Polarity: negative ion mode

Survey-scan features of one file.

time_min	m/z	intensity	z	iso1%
12.14	475.811	5.1e0	-	-
12.14	257.220	5.1e0	-	-
12.14	544.684	4.1e0	-	-
12.16	140.902	1.2e1	-	-
12.16	187.895	6.4e0	-	-
12.18	154.934	3.0e0	-	-
12.19	717.549	3.0e0	-	-
12.21	144.895	1.3e1	-	-
12.24	144.922	1.5e1	-	-
12.24	190.894	1.3e1	-	-
12.24	123.903	1.0e1	-	-
12.24	103.919	6.1e0	-	-
12.26	117.927	1.4e1	-	-
12.26	125.930	7.2e0	-	-
12.35	112.986	1.1e1	-	-
12.35	143.897	8.9e0	-	-
12.36	586.626	3.0e0	-	-
12.38	125.905	8.1e0	-	-
12.40	344.856	1.4e1	-	-
12.41	114.937	1.4e1	-	-
12.41	146.931	1.4e1	-	-
12.43	342.860	1.4e1	-	-
12.43	133.930	5.1e0	-	-
12.46	127.939	6.4e0	-	-
12.50	823.482	6.1e0	-	-
12.52	154.938	7.1e0	-	-
12.52	136.896	4.1e0	-	-
12.53	104.930	8.1e0	-	-
12.57	164.898	1.5e1	-	-
12.57	429.801	8.5e0	-	-
12.57	297.258	5.1e0	-	-
12.58	102.949	1.2e1	-	-
12.58	118.931	9.1e0	-	-
12.60	144.892	8.0e0	-	-
12.64	129.942	7.6e0	-	-
12.65	125.933	6.1e0	-	-
12.67	144.927	1.3e1	-	-
12.67	340.861	1.3e1	-	-
12.69	117.925	1.2e1	-	-
12.72	161.892	1.6e1	-	-
